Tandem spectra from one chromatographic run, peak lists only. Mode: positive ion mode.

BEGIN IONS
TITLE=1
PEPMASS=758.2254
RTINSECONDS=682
142.912 28
147.040 6
149.021 22
164.896 11
167.033 25
207.014 9
221.066 24
225.025 24
239.078 29
240.080 8
281.037 34
282.038 11
283.036 6
284.995 10
299.049 100
300.052 25
301.048 13
341.008 12
342.006 9
343.005 7
344.964 8
355.061 33
356.065 10
359.020 47
360.021 12
361.019 9
415.030 25
416.031 11
417.029 7
429.082 25
430.083 14
475.003 6
503.101 22
504.103 9
505.103 9
691.527 9
END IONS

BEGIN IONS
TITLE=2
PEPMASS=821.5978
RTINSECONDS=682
99.049 2
111.085 2
117.062 5
157.080 2
157.095 2
159.114 2
175.109 4
186.103 4
215.124 2
233.161 4
265.238 2
313.175 2
321.268 2
323.285 15
324.287 3
331.197 2
363.316 2
389.244 5
429.273 2
447.289 4
487.320 4
545.356 2
583.413 2
587.556 2
603.410 2
699.622 3
711.546 2
743.517 2
744.526 2
769.587 2
817.901 3
818.212 2
818.593 17
819.096 16
819.594 10
821.588 100
END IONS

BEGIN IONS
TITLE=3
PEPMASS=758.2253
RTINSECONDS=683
73.011 7
142.913 23
147.040 17
149.019 28
150.021 7
164.897 15
167.033 24
207.013 7
221.066 22
225.025 26
239.079 33
240.081 11
281.037 37
282.040 11
284.996 9
299.049 100
300.050 23
301.047 16
341.008 28
342.009 7
344.967 10
345.969 7
355.060 40
356.063 19
359.019 50
360.019 17
361.017 7
415.030 42
416.032 10
417.029 10
429.083 26
430.081 14
503.106 27
504.104 13
505.099 10
691.531 10
END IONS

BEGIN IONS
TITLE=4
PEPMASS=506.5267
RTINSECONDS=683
71.050 1
83.052 2
85.068 2
95.056 2
97.068 4
102.059 3
109.071 3
111.084 2
142.132 1
156.148 2
157.153 2
167.972 3
170.166 2
239.221 4
240.227 2
256.248 16
257.246 3
266.268 2
268.285 81
269.289 18
270.293 2
368.986 3
373.199 2
394.405 2
408.414 2
422.429 1
437.189 7
438.189 2
464.479 2
504.358 1
506.526 100
END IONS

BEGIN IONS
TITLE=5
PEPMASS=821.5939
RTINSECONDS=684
80.996 2
99.048 4
117.062 5
142.912 3
157.098 3
175.113 3
215.123 2
233.157 3
291.204 3
313.191 1
321.270 3
323.282 14
324.287 6
381.325 3
389.250 2
429.279 2
447.287 5
487.317 2
505.335 3
545.354 2
653.502 2
685.481 2
699.611 2
711.548 1
719.505 1
743.523 4
744.039 3
751.554 2
769.586 2
817.574 3
817.907 3
818.232 2
818.593 9
819.102 10
819.588 7
821.590 100
END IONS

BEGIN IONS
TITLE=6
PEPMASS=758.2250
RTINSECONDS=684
73.011 7
142.913 20
147.040 14
149.019 25
164.898 9
167.032 22
221.067 22
225.025 28
239.078 30
240.079 9
241.078 5
281.037 47
282.038 12
284.997 9
299.050 100
300.051 25
301.048 14
326.957 8
341.008 19
342.008 7
344.967 11
355.061 42
356.060 11
357.061 8
359.019 56
360.021 16
361.017 11
415.031 31
416.030 17
417.029 10
429.084 39
430.083 11
431.080 10
503.103 30
504.105 13
691.527 7
END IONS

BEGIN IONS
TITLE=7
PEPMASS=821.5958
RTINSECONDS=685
115.044 2
117.061 8
142.914 3
157.078 2
157.099 3
175.110 4
177.097 2
186.103 2
215.127 2
233.156 4
291.201 2
321.266 2
323.282 8
371.229 2
381.328 3
389.240 4
445.269 1
447.285 3
487.321 2
505.333 4
545.361 2
698.633 2
711.542 2
743.530 4
744.036 2
744.531 2
796.888 2
817.904 4
818.239 1
818.598 11
819.096 11
819.602 6
821.590 100
END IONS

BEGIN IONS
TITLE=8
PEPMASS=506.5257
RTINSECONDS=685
83.051 6
167.968 18
256.249 15
268.285 75
269.287 23
338.324 5
437.182 18
438.196 7
503.319 7
504.352 4
506.527 100
END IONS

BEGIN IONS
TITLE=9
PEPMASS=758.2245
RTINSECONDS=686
73.010 10
142.912 24
147.041 10
149.019 22
151.016 7
164.898 25
167.032 32
207.014 8
221.066 22
225.024 22
226.025 11
239.078 42
240.078 7
281.037 34
282.039 12
284.997 8
299.049 100
300.051 30
301.047 18
341.005 12
342.008 10
344.971 14
355.060 39
356.061 12
359.018 69
360.019 22
361.021 9
415.029 32
416.031 11
417.028 11
429.084 29
430.081 9
503.105 25
504.107 12
505.102 8
691.527 9
END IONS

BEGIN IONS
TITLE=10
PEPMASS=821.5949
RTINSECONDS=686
117.061 6
142.912 2
157.096 4
175.111 4
177.096 4
186.105 2
215.144 2
233.156 3
265.237 2
313.192 2
321.261 3
323.284 11
324.282 4
346.248 2
375.276 1
389.248 2
429.279 2
447.285 2
487.323 2
505.335 2
523.358 1
545.372 2
563.378 2
603.401 1
681.452 2
685.483 2
711.540 3
743.538 2
744.043 2
769.575 2
817.568 2
817.905 2
818.581 7
819.101 13
819.595 7
821.589 100
END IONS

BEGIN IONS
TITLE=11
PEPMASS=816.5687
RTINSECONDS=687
99.049 4
109.073 3
117.062 7
142.911 9
157.080 3
159.113 3
197.095 2
206.121 2
215.134 2
233.157 4
305.267 2
321.269 5
323.283 14
371.224 3
381.332 4
404.292 4
409.251 2
429.280 2
438.288 3
447.288 5
458.803 3
469.300 2
487.324 5
516.342 3
545.364 2
603.409 2
697.604 3
737.507 3
748.549 4
770.597 2
813.656 3
814.083 2
814.587 10
816.569 100
END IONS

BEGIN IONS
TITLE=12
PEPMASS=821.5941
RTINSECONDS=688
80.996 1
99.049 4
117.062 6
142.915 4
157.099 4
175.111 3
186.107 2
215.125 1
233.159 3
255.144 2
266.243 1
313.192 2
321.267 3
323.284 15
324.284 4
371.235 1
375.275 2
381.329 2
389.234 2
429.278 2
447.288 4
448.292 2
487.320 3
505.335 2
545.360 2
602.396 1
603.402 1
743.537 2
744.043 2
769.584 2
817.907 2
818.239 1
818.590 8
819.094 6
819.585 6
821.589 100
END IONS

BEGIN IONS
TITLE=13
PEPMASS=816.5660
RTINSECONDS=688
80.995 3
81.038 2
99.048 3
117.062 4
142.912 4
186.105 2
226.934 2
233.158 3
235.147 4
291.202 3
319.213 2
321.267 2
323.283 9
371.236 2
381.329 3
382.332 2
389.240 3
429.278 3
487.317 4
505.329 3
516.838 3
545.362 3
545.871 2
684.992 4
747.520 4
748.553 3
749.561 3
751.547 2
769.580 3
777.531 2
813.576 4
813.655 4
814.582 11
816.565 100
END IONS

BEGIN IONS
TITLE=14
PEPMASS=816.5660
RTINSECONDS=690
99.048 4
115.048 2
117.062 3
157.099 5
159.112 2
175.110 7
186.103 6
206.122 3
215.144 2
269.144 2
321.269 4
322.271 3
323.280 10
324.286 3
389.245 4
429.276 4
447.290 4
487.318 4
516.842 2
525.845 2
563.376 3
603.411 4
748.545 3
777.540 3
800.555 2
813.562 3
813.655 2
814.228 2
814.582 19
814.663 2
816.568 100
END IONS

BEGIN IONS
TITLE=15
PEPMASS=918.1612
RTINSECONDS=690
157.097 2
215.129 1
226.929 2
321.264 2
379.314 1
387.225 2
727.659 1
779.571 2
783.178 1
831.603 5
832.114 3
832.619 2
847.608 3
848.623 2
849.630 1
883.652 2
888.147 3
888.632 6
889.139 7
889.639 3
897.333 1
914.632 1
915.638 3
916.164 5
916.411 2
916.650 24
918.163 100
END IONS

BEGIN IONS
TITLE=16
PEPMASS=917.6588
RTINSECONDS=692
99.047 1
117.063 2
142.912 1
160.926 1
175.108 1
186.102 1
233.157 1
273.176 1
321.266 2
322.275 1
404.801 1
506.328 1
727.655 1
781.200 2
783.199 1
821.588 1
831.603 4
832.130 1
832.603 2
847.607 1
848.614 2
861.606 1
887.630 3
888.635 4
889.144 3
889.643 3
914.146 2
914.663 1
915.182 1
915.583 1
915.647 2
917.660 100
END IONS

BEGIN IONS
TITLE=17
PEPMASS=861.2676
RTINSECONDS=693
115.047 1
117.061 1
142.914 1
175.112 2
177.097 1
186.103 3
197.095 1
226.937 1
233.152 1
389.244 2
409.261 3
409.761 3
438.283 2
438.788 1
447.287 1
467.306 2
496.323 2
505.329 1
524.840 1
525.348 3
554.371 3
621.429 1
641.418 1
744.035 2
792.560 1
801.570 2
802.082 1
831.535 1
831.600 18
832.102 14
832.610 7
833.116 1
858.605 10
859.112 7
859.617 53
861.268 100
END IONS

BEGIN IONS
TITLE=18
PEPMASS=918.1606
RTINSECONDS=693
175.108 1
206.120 1
233.158 2
244.150 1
321.261 1
375.780 1
389.246 1
580.220 1
727.663 2
778.573 2
779.557 2
781.196 1
782.525 1
831.612 2
832.118 1
847.026 1
847.596 3
848.610 2
849.620 2
860.935 1
861.279 2
887.382 1
887.633 2
888.132 2
888.637 4
889.146 5
889.647 2
914.634 2
915.176 2
915.545 1
915.579 1
915.672 3
916.152 4
916.475 1
916.656 13
918.161 100
END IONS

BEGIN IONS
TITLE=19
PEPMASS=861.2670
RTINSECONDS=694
80.997 1
115.045 1
117.062 3
215.128 2
313.191 1
350.200 1
371.229 1
409.262 2
438.282 2
467.312 3
496.322 2
525.353 2
525.857 2
554.879 1
583.405 2
583.891 2
612.410 2
669.454 2
670.461 2
699.495 2
723.619 1
743.030 3
743.524 2
772.548 2
791.534 2
795.555 3
801.560 2
802.091 1
831.605 18
832.106 17
832.605 6
858.105 4
858.607 9
859.112 11
859.616 60
861.268 100
END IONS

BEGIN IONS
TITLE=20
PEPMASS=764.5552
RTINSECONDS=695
158.943 1
164.899 3
226.931 2
323.286 4
324.291 3
353.223 1
381.328 2
487.330 1
623.424 2
687.003 1
693.534 3
693.626 2
704.525 2
761.552 2
761.623 2
762.489 1
762.557 3
762.608 2
764.557 100
END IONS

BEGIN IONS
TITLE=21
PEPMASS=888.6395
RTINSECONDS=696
157.097 1
175.109 1
186.102 1
244.148 1
319.254 1
321.269 1
345.248 1
355.067 1
375.786 1
429.274 1
563.381 1
749.553 1
819.562 1
821.586 1
859.612 1
886.136 2
886.627 2
887.114 1
888.637 100
END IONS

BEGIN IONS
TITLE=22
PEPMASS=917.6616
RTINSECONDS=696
139.049 2
142.911 1
157.097 2
175.109 1
302.196 1
321.260 1
322.269 2
371.102 1
447.290 2
505.345 1
621.424 2
727.676 2
778.554 3
781.209 1
783.193 1
802.080 1
831.614 2
832.108 2
847.612 3
848.626 2
860.923 2
888.129 2
914.661 1
915.647 2
917.660 100
END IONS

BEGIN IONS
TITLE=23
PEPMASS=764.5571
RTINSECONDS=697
142.915 3
323.286 3
324.288 1
559.501 1
598.413 2
686.513 1
704.534 2
706.520 2
723.016 1
761.558 2
764.555 100
END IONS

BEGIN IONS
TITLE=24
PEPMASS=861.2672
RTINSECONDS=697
380.740 3
467.818 4
505.313 3
554.868 4
621.444 3
691.535 2
721.510 3
744.041 4
791.557 3
796.564 3
801.583 2
802.077 3
831.600 34
832.104 27
832.616 11
833.098 5
857.915 4
858.500 3
858.611 21
859.048 3
859.112 21
859.618 96
861.265 100
END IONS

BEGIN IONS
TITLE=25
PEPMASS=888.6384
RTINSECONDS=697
215.129 1
273.176 1
319.247 1
321.266 1
360.017 1
374.263 1
404.293 1
447.288 1
487.318 1
545.359 1
714.502 1
767.555 1
772.069 1
818.564 1
819.575 1
821.587 1
822.085 1
822.583 1
823.093 1
862.613 1
873.603 1
885.125 1
885.652 1
886.150 2
886.641 2
886.768 1
887.127 1
888.639 100
END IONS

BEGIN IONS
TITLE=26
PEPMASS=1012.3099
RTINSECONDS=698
149.019 8
223.045 11
225.025 9
237.063 60
238.063 14
239.075 8
240.078 4
281.036 11
284.996 12
297.071 5
299.050 40
300.050 11
301.050 6
311.085 7
341.008 8
355.060 100
356.062 38
357.058 18
358.057 7
359.021 37
360.019 14
361.015 5
371.093 39
372.092 19
373.085 7
415.029 9
429.083 46
430.084 14
431.082 9
432.081 5
445.114 17
446.114 9
447.110 5
503.104 8
504.108 4
1009.708 4
END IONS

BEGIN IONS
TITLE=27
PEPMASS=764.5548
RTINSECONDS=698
142.912 3
323.280 3
324.290 2
381.332 1
545.363 2
634.137 1
693.520 1
693.624 2
698.651 2
762.058 1
762.564 2
762.859 2
764.557 100
END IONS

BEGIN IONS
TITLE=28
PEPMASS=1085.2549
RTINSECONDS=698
150.990 3
299.046 5
373.059 7
374.063 3
447.088 17
448.085 5
449.090 4
467.096 16
468.097 7
469.100 6
521.109 36
522.107 27
523.103 14
524.103 3
541.117 49
542.119 19
543.118 16
544.116 6
545.113 3
595.131 15
596.127 10
597.121 5
615.135 23
616.142 14
617.135 7
689.151 3
1009.722 3
1017.266 91
1018.269 93
1019.266 100
1020.271 47
1021.266 21
1022.269 11
1023.259 3
1081.243 3
1082.254 4
END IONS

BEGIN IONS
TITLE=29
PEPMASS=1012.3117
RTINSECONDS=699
167.032 7
207.013 5
223.046 16
225.029 8
237.063 73
238.064 12
239.076 12
266.987 4
281.038 11
282.039 4
284.996 11
297.070 8
299.049 47
300.050 9
301.050 5
311.087 6
341.006 13
342.011 4
355.061 100
356.061 31
357.060 22
359.020 42
360.020 13
361.020 7
369.109 4
371.093 50
372.093 16
373.087 11
415.031 9
429.084 37
430.086 17
431.084 10
445.114 17
446.110 5
447.108 6
503.106 9
END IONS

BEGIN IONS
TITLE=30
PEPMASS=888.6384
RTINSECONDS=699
80.996 1
175.113 1
186.102 1
215.125 2
222.078 1
316.213 2
321.265 2
389.236 1
404.289 1
447.285 1
506.334 1
719.481 1
751.532 1
752.574 1
817.567 1
821.593 1
822.100 1
822.608 1
825.613 1
883.646 1
885.640 2
886.117 1
886.623 2
886.679 1
887.006 1
887.070 1
887.123 2
888.637 100
END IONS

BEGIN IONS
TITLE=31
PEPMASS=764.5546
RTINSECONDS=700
157.098 2
178.104 2
323.287 5
437.302 2
545.380 3
693.618 3
698.644 1
704.516 1
705.529 2
764.556 100
END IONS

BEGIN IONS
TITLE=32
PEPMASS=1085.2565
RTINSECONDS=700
225.012 3
299.041 4
300.051 5
355.060 6
371.093 4
447.086 15
448.086 6
449.084 6
467.101 11
468.095 6
521.109 43
522.103 17
523.108 5
524.098 7
541.123 55
542.121 20
543.120 21
544.109 4
595.136 13
596.129 5
597.135 5
598.130 3
615.141 11
616.148 8
617.143 7
689.162 6
690.180 7
1017.265 100
1018.268 96
1019.266 81
1020.262 42
1021.260 22
1022.260 9
1083.245 5
END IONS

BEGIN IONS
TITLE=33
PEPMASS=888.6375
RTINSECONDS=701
99.048 2
157.099 2
186.102 2
239.080 1
319.254 1
355.060 2
447.287 2
488.322 2
503.321 1
821.604 2
885.123 2
885.562 2
885.655 1
886.065 1
886.551 3
886.635 2
887.117 4
888.638 100
END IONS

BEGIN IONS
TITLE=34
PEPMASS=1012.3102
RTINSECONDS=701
167.032 14
223.046 6
225.028 8
237.063 76
238.062 13
239.080 8
266.984 7
281.036 7
284.999 16
297.071 8
299.048 25
300.051 12
311.084 9
341.008 7
355.060 100
356.061 46
357.061 21
358.058 9
359.021 39
360.021 9
361.026 7
362.021 6
371.091 52
372.094 23
373.079 11
429.083 45
430.086 15
431.085 12
432.083 7
445.115 17
446.121 7
503.101 10
504.111 6
1009.704 9
1010.214 16
1010.697 6
END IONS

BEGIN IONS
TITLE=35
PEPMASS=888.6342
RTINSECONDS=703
175.112 2
296.157 2
302.190 2
321.268 2
375.261 2
749.535 2
817.568 2
820.577 2
873.719 2
883.648 1
885.568 2
886.170 2
886.473 2
886.579 2
888.634 100
END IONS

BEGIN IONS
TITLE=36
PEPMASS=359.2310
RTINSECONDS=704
318.914 4
359.230 100
END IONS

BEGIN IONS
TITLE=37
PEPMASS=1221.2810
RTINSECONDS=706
211.002 8
285.024 10
286.030 3
359.049 6
467.096 31
468.095 16
469.096 8
541.119 100
542.121 42
543.117 39
544.120 10
545.117 3
581.117 9
582.111 8
615.139 27
616.140 18
617.141 11
618.139 9
655.135 38
656.134 15
657.132 11
689.161 8
690.155 6
691.158 5
729.148 7
730.152 11
731.160 4
1151.290 65
1152.294 64
1153.288 57
1154.293 43
1155.298 27
1156.285 12
1157.286 6
1174.272 4
1176.265 4
END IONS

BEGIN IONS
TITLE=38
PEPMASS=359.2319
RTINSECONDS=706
87.988 10
359.231 100
END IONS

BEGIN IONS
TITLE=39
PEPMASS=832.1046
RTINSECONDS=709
117.061 1
157.077 1
164.894 1
323.283 2
389.254 1
505.338 1
603.397 1
692.608 1
764.556 1
765.053 1
823.246 1
829.576 1
829.758 1
830.090 1
832.104 100
END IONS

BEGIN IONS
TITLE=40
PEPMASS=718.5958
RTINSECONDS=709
100.044 11
142.912 12
244.060 3
412.337 100
413.335 16
440.368 93
441.372 24
715.509 4
715.647 4
716.477 4
716.542 3
716.617 3
717.022 5
718.596 95
END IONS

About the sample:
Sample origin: Rivulariaceae (cyanobacteria)
Mass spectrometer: maXis
Preparation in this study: Cyanobacteria extracts and SPE fractions; UltiMate 3000 UPLC, Kinetex 1.7 um C18 column (50x2.1 mm), maXis Impact HD Q-TOF, ESI.
Sample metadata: method: C18 reversed phase LC-MS/MS, maXis Q-TOF, ESI
Data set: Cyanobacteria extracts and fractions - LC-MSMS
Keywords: Rivulariaceae, Cyanobacteria
